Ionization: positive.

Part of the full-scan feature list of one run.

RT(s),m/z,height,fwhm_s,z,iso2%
510,116.981,5.1e0,5,-,-
510,108.965,3.0e0,5,-,-
511,169.982,1.5e1,3,-,-
511,110.519,7.9e0,8,-,-
511,101.014,3.0e0,8,-,-
512,102.094,6.1e0,8,-,-
512,102.130,5.1e0,8,-,-
512,139.989,1.9e1,11,-,-
513,110.982,3.0e0,4,-,-
513,109.112,2.0e0,6,-,-
514,171.995,1.4e1,4,-,-
514,113.014,9.1e0,7,-,-
514,101.009,5.1e0,4,-,-
515,158.009,1.8e1,6,-,-
515,102.125,6.1e0,5,-,-
515,141.012,5.1e0,3,-,-
515,273.912,3.0e0,4,-,-
516,111.986,2.2e1,19,-,-
517,241.886,1.7e1,14,-,-
517,130.011,1.0e1,6,-,-
517,223.988,6.1e0,3,-,-
517,146.977,4.1e0,6,-,-
517,142.966,1.0e1,3,-,-
517,143.041,4.1e0,3,-,-
518,154.991,1.5e1,7,-,-
518,156.965,1.2e1,4,-,-
518,139.021,3.0e0,4,-,-
519,114.972,8.1e0,3,-,-
519,199.988,6.1e0,10,-,-
519,171.997,1.7e1,3,-,-
520,117.937,8.1e0,4,-,-
520,236.932,4.1e0,5,-,-
520,139.021,3.0e0,4,-,-
520,199.998,1.2e1,5,-,-
521,111.982,2.0e1,4,-,-
521,112.960,1.7e1,6,-,-
521,121.957,3.0e0,4,-,-
522,274.285,3.0e0,4,-,-
522,169.984,2.1e1,7,-,-
523,125.988,5.1e0,4,-,-
523,159.962,1.1e1,3,-,-
523,141.000,9.1e0,6,-,-
524,143.966,1.5e1,5,-,-
525,536.335,3.0e0,6,-,-
526,139.993,2.2e1,6,-,-
526,111.523,1.5e1,8,-,-
526,102.028,1.0e1,5,-,-
527,223.994,8.1e0,2,-,-
527,100.014,7.0e0,7,-,-
527,117.966,6.1e0,5,-,-
527,540.683,2.0e0,3,-,-
528,158.004,1.6e1,14,-,-
528,112.959,9.1e0,4,-,-
528,143.043,5.1e0,4,-,-
528,182.961,1.0e1,4,-,-
528,149.954,7.1e0,4,-,-
529,114.971,1.2e1,7,-,-
529,112.522,6.1e0,7,-,-
529,145.943,1.4e1,4,-,-
529,130.010,9.1e0,3,-,-
529,275.202,7.1e0,3,-,-
530,101.504,3.0e0,4,-,-
530,159.965,1.3e1,5,-,-
530,112.962,1.3e1,8,-,-
530,166.989,4.1e0,3,-,-
531,154.993,2.1e1,12,-,-
531,110.524,5.5e0,6,-,-
531,147.979,5.1e0,5,-,-
532,241.895,1.7e1,4,-,-
532,102.018,9.1e0,3,-,-
532,176.969,4.1e0,3,-,-
533,126.963,8.1e0,5,-,-
533,111.989,1.9e1,4,-,-
533,195.902,2.0e0,4,-,-
534,101.509,5.1e0,4,-,-
534,117.933,5.1e0,5,-,-
535,101.072,4.2e0,11,-,-
535,204.991,4.1e0,4,-,-
535,116.968,2.0e0,4,-,-
536,101.009,3.1e0,6,-,-
536,260.889,3.0e0,4,-,-
536,199.987,1.0e1,4,-,-
537,275.210,4.1e0,4,-,-
537,143.965,1.3e1,6,-,-
538,144.990,7.1e0,6,-,-
538,142.990,4.9e0,4,-,-
538,137.978,9.1e0,3,-,-
539,139.991,2.3e1,5,-,-
539,201.006,5.0e0,5,-,-
539,149.962,4.1e0,4,-,-
539,102.510,2.0e0,3,-,-
540,145.936,1.2e1,10,-,-
540,178.999,2.0e0,8,-,-
540,156.973,1.3e1,6,-,-
540,487.117,1.2e1,5,-,-
540,176.979,5.1e0,4,-,-
540,388.690,3.0e0,3,-,-
541,111.520,1.0e1,7,-,-
541,121.069,3.6e1,4,1,-
541,486.107,1.9e1,8,-,-
